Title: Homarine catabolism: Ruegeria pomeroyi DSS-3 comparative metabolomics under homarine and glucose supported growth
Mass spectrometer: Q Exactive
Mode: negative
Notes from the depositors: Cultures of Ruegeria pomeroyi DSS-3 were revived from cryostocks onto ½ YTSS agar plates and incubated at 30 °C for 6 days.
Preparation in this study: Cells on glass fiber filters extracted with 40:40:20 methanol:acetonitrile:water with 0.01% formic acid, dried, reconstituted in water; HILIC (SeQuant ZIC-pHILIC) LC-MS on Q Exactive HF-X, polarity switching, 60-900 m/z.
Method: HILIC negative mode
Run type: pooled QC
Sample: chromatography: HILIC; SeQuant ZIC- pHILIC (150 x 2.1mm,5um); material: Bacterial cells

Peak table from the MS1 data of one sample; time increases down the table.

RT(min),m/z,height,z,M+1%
0.07,61.9871,2.7e7,-,-
0.07,68.0129,9.2e6,-,-
0.07,83.0238,9.0e6,-,-
0.07,116.9273,6.4e6,-,-
0.07,98.0235,4.4e6,1,5
0.07,122.0348,4.3e6,-,-
0.07,86.0235,2.9e6,-,-
0.07,95.0238,2.9e6,-,-
0.07,99.0187,2.7e6,-,-
0.07,96.0078,2.7e6,-,-
0.07,125.0345,2.5e6,-,-
0.07,111.0188,2.3e6,-,-
0.07,82.0286,2.2e6,-,-
0.07,82.9529,2.1e6,-,-
0.07,108.0192,2.0e6,1,5
0.07,75.0075,1.8e6,-,-
0.07,69.0082,1.7e6,-,-
0.07,97.0395,1.7e6,-,-
0.07,113.0344,1.6e6,-,-
0.07,74.0235,1.5e6,-,-
0.07,85.9983,1.5e6,-,-
0.07,110.0348,1.4e6,-,-
0.07,114.0185,1.2e6,-,-
0.07,100.0028,1.2e6,-,-
0.07,145.0509,9.5e5,-,-
0.07,72.0078,8.8e5,-,-
0.07,96.9589,8.7e5,-,-
0.07,112.0028,8.1e5,-,-
0.07,94.0286,7.9e5,-,-
0.07,123.0552,7.8e5,-,-
0.07,76.0028,7.4e5,-,-
0.07,131.0352,7.2e5,-,-
0.07,111.0552,7.1e5,-,-
0.07,127.0502,6.9e5,-,-
0.07,85.0395,5.8e5,-,-
0.07,100.0392,5.6e5,-,-
0.07,99.9245,5.4e5,-,-
0.07,112.0392,4.9e5,-,-
0.07,87.0075,4.7e5,-,-
0.07,127.0138,4.5e5,-,-
0.07,88.0027,4.5e5,-,-
0.07,102.0184,4.3e5,-,-
0.07,124.0142,4.3e5,-,-
0.07,115.0137,4.0e5,-,-
0.07,128.0342,3.7e5,-,-
0.07,94.9794,2.5e6,-,-
0.07,80.9639,1.9e6,-,-
0.07,62.9961,1.6e6,-,-
0.07,101.0232,6.0e5,-,-
0.07,255.2329,4.9e5,-,-
0.10,73.0157,6.2e6,-,-
0.10,210.0589,2.8e6,-,-
0.10,63.9612,7.5e5,-,-
0.10,226.0538,3.7e5,-,-
0.11,116.9273,9.1e6,-,-
0.11,85.9983,6.4e6,-,-
0.11,83.0238,5.2e6,-,-
0.11,68.0129,4.0e6,-,-
0.11,109.0395,3.4e6,-,-
0.11,66.0085,3.2e6,-,-
0.11,98.0235,2.5e6,-,-
0.11,82.9529,2.3e6,-,-
0.11,65.0132,2.0e6,1,4
0.11,86.0235,1.9e6,-,-
0.11,96.9588,1.9e6,-,-
0.11,122.0348,1.7e6,-,-
0.11,91.0289,1.7e6,-,-
0.11,65.9973,1.6e6,-,-
0.11,72.9919,1.5e6,-,-
0.11,92.0242,1.5e6,-,-
0.11,96.0078,1.5e6,-,-
0.11,107.0239,1.4e6,-,-
0.11,95.0238,1.4e6,-,-
0.11,82.0286,1.3e6,-,-
0.11,99.0187,1.3e6,-,-
0.11,111.0188,1.2e6,-,-
0.11,69.0082,1.1e6,-,-
0.11,85.0031,1.0e6,-,-
0.11,108.0194,1.0e6,-,-
0.11,125.0345,9.9e5,-,-
0.11,93.0082,9.8e5,-,-
0.11,134.0349,9.4e5,-,-
0.11,136.0505,9.3e5,-,-
0.11,97.0395,7.6e5,-,-
0.11,137.0346,7.2e5,-,-
0.11,110.0348,7.2e5,-,-
0.11,100.0028,7.1e5,-,-
0.11,121.0396,7.0e5,-,-
0.11,114.0184,6.8e5,-,-
0.11,113.0344,6.7e5,-,-
0.11,99.9245,6.5e5,-,-
0.11,88.0027,6.4e5,-,-
0.11,123.0188,6.1e5,-,-
0.11,85.0395,5.6e5,-,-
0.11,94.9918,5.4e5,-,-
0.11,124.0504,5.0e5,-,-
0.11,72.0078,4.9e5,-,-
0.11,100.0391,4.8e5,-,-
0.11,84.0078,4.6e5,-,-
0.11,110.0235,4.5e5,-,-
0.11,87.0075,4.4e5,-,-
0.11,93.0333,4.3e5,1,9
0.11,123.0552,4.3e5,-,-
0.11,112.0028,4.3e5,-,-
0.11,111.0552,4.2e5,-,-
0.11,112.9980,3.8e5,-,-
0.11,97.0031,3.7e5,-,-
0.12,61.9871,3.7e7,-,-
0.12,283.2641,1.1e7,1,19
0.12,135.9440,7.0e6,1,4
0.12,255.2327,6.9e6,1,15
0.12,80.9639,1.4e6,-,-
0.12,130.9301,5.5e5,-,-
0.12,123.9008,4.5e5,-,-
0.15,75.0075,1.0e6,-,-
0.15,166.0534,7.5e5,-,-
0.15,65.0132,6.4e5,-,-
0.15,82.0398,6.4e5,-,-
0.15,76.9687,3.7e5,-,-
0.16,80.9639,6.9e5,-,-
0.21,80.9639,5.6e5,-,-
0.22,156.0115,3.4e6,-,-
0.22,91.0289,4.8e5,-,-
0.24,80.9639,5.1e5,-,-
0.28,96.9588,4.1e5,-,-
0.29,106.0398,3.9e6,-,-
0.29,91.0289,4.6e5,-,-
0.29,132.0556,3.7e5,-,-
0.35,96.9588,3.9e5,-,-
0.50,212.0744,2.7e7,1,11
0.62,82.0398,4.0e5,-,-
0.62,65.0132,3.7e5,-,-
0.67,106.0398,5.0e6,1,5
0.67,107.0350,7.0e5,-,-
0.67,91.0289,5.3e5,-,-
0.67,132.0556,4.7e5,-,-
0.69,91.0289,5.0e5,1,8
0.90,91.0289,4.4e5,-,-
0.90,82.0398,4.0e5,1,3
1.26,298.9427,4.0e5,1,7
1.27,91.0289,4.1e5,-,-
1.27,82.0398,3.9e5,-,-
1.40,223.0194,5.1e5,1,9
1.45,157.1224,7.6e5,1,10
1.51,143.1067,8.0e5,1,10
1.64,129.0909,1.1e6,1,8
1.73,98.9478,4.2e5,-,-
1.83,149.0598,1.2e6,1,10
1.83,115.0752,5.0e6,1,7
1.90,109.0395,4.2e5,-,-
1.90,91.0289,3.9e5,-,-
1.91,107.0351,4.6e5,1,5
2.00,149.0758,5.0e5,1,9
2.01,81.0445,1.2e6,-,-
2.05,98.9545,3.8e5,-,-
2.12,167.0865,6.5e5,1,11
2.14,106.0398,3.0e6,1,5
2.15,98.9478,5.3e5,-,-
2.16,101.0595,1.4e6,1,6
2.22,91.0208,1.4e6,-,-
2.23,121.0283,4.7e6,1,8
2.23,209.0449,1.0e6,1,10
2.23,357.0614,6.8e5,1,21
2.23,178.0263,7.8e5,2,18
2.25,124.9902,6.1e5,-,-
2.25,87.0438,6.0e5,-,-
2.26,233.0662,5.3e5,1,8
2.35,166.0534,8.7e5,-,-
2.43,109.0394,3.9e5,-,-
2.59,95.9789,4.6e5,-,-
2.73,106.0398,2.9e6,1,5
2.73,107.0350,4.5e5,-,-
2.82,106.0398,2.7e6,-,-
3.13,61.9870,1.5e6,-,-
3.13,129.0596,3.2e6,-,-
3.32,106.0398,4.5e6,1,5
3.32,107.0350,2.3e6,1,4
3.32,132.0556,1.1e6,1,8
3.32,109.0395,7.2e5,1,4
3.32,121.0507,7.0e5,-,-
3.32,120.0555,5.7e5,1,3
3.32,118.0398,5.5e5,-,-
3.32,91.0289,5.3e5,1,7
3.32,145.0509,5.1e5,-,-
3.32,133.0508,5.1e5,-,-
3.32,134.0349,3.9e5,-,-
3.32,135.0665,3.6e5,-,-
3.51,106.0398,3.0e6,1,5
3.51,82.9528,4.1e5,-,-
3.52,96.9761,3.7e5,-,-
3.53,109.0395,3.9e5,-,-
3.53,82.9528,4.3e5,-,-
3.55,95.9789,5.2e5,-,-
3.57,82.9528,3.8e5,-,-
3.81,96.9761,3.9e5,-,-
3.88,117.9274,3.6e5,-,-
3.94,172.9570,8.6e5,-,-
4.01,96.9761,3.8e5,-,-
4.03,96.9761,4.0e5,-,-
4.03,194.9051,1.6e6,-,-
4.08,106.0398,3.9e6,1,6
4.08,109.0394,5.9e5,-,-
4.08,107.0350,5.8e5,-,-
4.08,91.0289,4.5e5,1,8
4.08,96.9761,3.9e5,-,-
4.08,132.0556,3.7e5,-,-
4.14,62.9841,5.9e5,-,-
4.36,61.9870,1.1e7,-,-
4.36,62.9841,2.1e6,-,-
4.36,75.0075,7.8e5,-,-
4.38,96.9761,3.8e5,-,-
4.39,106.0398,2.6e6,-,-
4.39,107.0350,4.2e5,-,-
4.42,75.0075,7.0e5,-,-
4.45,75.0075,7.2e5,-,-
4.48,179.0866,8.2e5,-,-
4.62,106.0398,3.1e6,1,6
4.62,83.0238,8.4e5,-,-
4.62,107.0350,4.8e5,1,3
4.62,109.0395,4.3e5,-,-
4.62,91.0289,3.7e5,-,-
4.65,96.9761,3.9e5,-,-
4.69,75.0075,8.0e5,-,-
4.78,96.9762,4.0e5,-,-
4.82,75.0075,7.5e5,-,-
4.83,117.9275,3.7e5,-,-
4.83,75.0075,7.6e5,-,-
4.84,103.0388,1.3e6,-,-
4.93,134.0461,9.5e5,-,-
4.93,83.0238,6.7e5,-,-
4.93,109.0395,4.0e5,1,5
4.94,106.0398,2.9e6,1,5
4.99,98.9478,4.2e5,-,-
4.99,61.9870,1.3e6,-,-
5.00,96.9762,4.1e5,-,-
5.04,117.9274,4.0e5,-,-
5.09,83.0238,3.9e5,-,-
5.14,83.0238,4.5e5,-,-
5.15,61.9870,1.2e6,-,-
5.16,96.9762,4.2e5,-,-
5.18,83.0238,4.7e5,1,4
5.21,75.0075,7.1e5,-,-
5.32,106.0398,2.1e6,1,5
5.34,96.9761,3.9e5,-,-
5.45,96.9762,4.0e5,-,-
5.47,61.9871,1.9e6,-,-
5.47,107.0351,1.4e6,-,-
5.47,109.0395,8.6e5,1,5
5.47,83.0238,8.2e5,-,-
5.47,82.0398,7.6e5,-,-
5.47,121.0508,5.9e5,-,-
5.47,132.0556,4.1e5,-,-
5.49,75.0075,7.1e5,-,-
5.55,106.0398,2.8e6,1,6
5.55,107.0350,2.0e6,-,-
5.55,132.0556,6.9e5,-,-
5.55,109.0395,6.4e5,-,-
5.55,121.0508,5.7e5,-,-
5.55,145.0509,4.1e5,-,-
5.55,133.0508,3.9e5,-,-
5.55,91.0289,3.7e5,-,-
5.55,118.0398,3.7e5,-,-
5.63,75.0075,6.5e5,-,-
5.67,75.0075,7.6e5,-,-
5.74,96.9762,3.8e5,-,-
5.76,83.0238,7.2e5,-,-
5.82,96.9762,4.2e5,-,-
5.96,61.9871,1.4e6,-,-
6.03,96.9762,4.0e5,-,-
6.12,106.0398,2.0e6,-,-
6.12,83.0238,5.9e5,-,-
6.19,107.0351,7.9e5,-,-
6.19,82.0398,4.9e5,-,-
6.20,75.0075,7.3e5,-,-
6.20,109.0395,5.3e5,1,5
6.20,132.0556,3.9e5,1,7
6.20,96.9762,3.8e5,-,-
6.29,96.9762,3.7e5,-,-
6.31,116.9273,3.5e6,-,-
6.43,96.9762,3.7e5,-,-
6.51,107.0350,3.8e5,-,-
6.57,83.0238,3.9e5,-,-
6.68,83.0238,5.1e5,-,-
6.79,106.0398,4.8e6,1,5
6.79,107.0351,4.7e6,1,4
6.79,61.9871,4.0e6,-,-
6.79,82.0398,2.4e6,-,-
6.79,109.0395,2.4e6,1,5
6.79,83.0238,2.3e6,1,3
6.79,121.0508,2.1e6,-,-
6.79,132.0556,1.4e6,-,-
6.79,145.0510,1.3e6,-,-
6.79,66.0085,1.2e6,-,-
6.79,91.0289,7.4e5,-,-
6.79,148.0506,6.2e5,-,-
6.79,163.0616,5.8e5,-,-
6.79,134.0349,5.8e5,-,-
6.79,120.0555,5.5e5,-,-
6.79,131.0352,5.5e5,-,-
6.79,136.0505,5.0e5,-,-
6.79,122.0348,4.9e5,-,-
6.79,133.0509,4.8e5,-,-
6.79,118.0399,4.2e5,-,-
6.79,95.0238,4.2e5,-,-
6.79,68.0129,4.2e5,-,-
6.79,150.0663,4.2e5,-,-
6.79,157.0510,4.2e5,-,-
6.79,123.0552,4.1e5,-,-
6.79,92.0242,4.0e5,-,-
6.79,135.0665,3.9e5,-,-
6.79,171.0668,3.8e5,-,-
6.79,147.0666,3.7e5,-,-
6.79,124.0505,3.7e5,-,-
7.08,83.0238,5.8e5,-,-
7.17,128.0341,8.0e5,1,6
7.22,126.9969,1.0e6,-,-
7.26,194.9051,2.5e6,-,-
7.27,154.9464,4.5e5,-,-
7.27,117.9274,4.2e5,-,-
7.29,195.9051,3.9e5,-,-
7.32,75.0075,6.6e5,1,4
7.35,172.9570,1.3e6,-,-
7.36,96.9762,4.1e5,-,-
7.37,83.0238,4.9e5,-,-
7.37,75.0075,7.0e5,-,-
7.40,96.9761,4.1e5,-,-
7.46,96.9761,3.9e5,-,-
7.47,95.9789,6.4e5,-,-
7.49,96.9762,4.0e5,-,-
7.55,96.9762,4.3e5,-,-
7.56,106.0398,7.1e6,1,5
7.56,107.0350,6.4e6,-,-
7.56,132.0556,2.7e6,-,-
7.56,121.0508,2.5e6,-,-
7.56,109.0395,2.5e6,-,-
7.56,82.0398,1.8e6,-,-
7.56,145.0509,1.7e6,-,-
7.56,83.0238,1.6e6,-,-
7.56,91.0289,1.2e6,-,-
7.56,66.0085,1.1e6,-,-
7.56,81.0445,1.0e6,-,-
7.56,133.0508,1.0e6,-,-
7.56,120.0555,9.7e5,-,-
7.56,148.0506,8.8e5,-,-
7.56,118.0398,8.7e5,-,-
7.56,134.0349,8.4e5,-,-
7.56,163.0616,7.5e5,-,-
7.56,171.0667,7.2e5,-,-
7.56,157.0510,7.0e5,-,-
7.56,147.0666,6.8e5,-,-
7.56,136.0505,6.1e5,-,-
7.56,159.0667,5.7e5,-,-
7.56,122.0348,5.7e5,-,-
7.56,175.0617,5.2e5,-,-
7.56,130.0399,5.1e5,-,-
7.56,92.0241,5.1e5,-,-
7.56,150.0663,5.1e5,-,-
7.56,105.0446,4.6e5,-,-
7.56,123.0552,4.5e5,-,-
7.56,108.0555,4.1e5,-,-
7.56,95.0238,3.8e5,-,-
7.56,98.9478,3.7e5,-,-
7.56,186.0777,3.7e5,-,-
7.56,124.0504,3.7e5,-,-
7.60,96.9761,3.8e5,-,-
7.61,75.0075,6.8e5,-,-
7.62,96.9762,4.1e5,-,-
7.65,106.0398,4.7e6,1,5
7.65,107.0350,3.4e6,-,-
7.65,132.0556,1.9e6,-,-
7.65,109.0395,1.5e6,-,-
7.65,121.0507,1.3e6,-,-
7.65,83.0238,1.1e6,-,-
7.65,145.0509,1.0e6,-,-
7.65,82.0398,9.3e5,-,-
7.65,91.0289,7.8e5,-,-
7.65,133.0508,7.5e5,-,-
7.65,120.0555,6.3e5,-,-
7.65,131.0352,6.2e5,-,-
7.65,171.0667,6.0e5,-,-
7.65,118.0398,5.6e5,-,-
7.65,148.0506,5.6e5,-,-
7.65,134.0349,5.3e5,-,-
7.65,147.0666,4.7e5,-,-
7.65,157.0509,4.6e5,-,-
7.65,163.0616,4.5e5,-,-
7.65,130.0399,4.5e5,-,-
7.65,159.0666,3.9e5,-,-
7.65,122.0348,3.7e5,-,-
7.65,136.0505,3.7e5,-,-
7.66,75.0075,7.5e5,-,-
7.67,76.9687,1.4e6,-,-
7.68,76.9688,1.4e6,-,-
7.68,178.8433,3.1e6,-,-
7.69,96.9762,4.3e5,-,-
7.69,179.8435,3.9e5,-,-
7.71,142.9162,1.1e6,-,-
7.72,180.8413,3.2e6,-,-
7.72,80.9155,1.3e7,-,-
7.72,78.9176,1.1e7,-,-
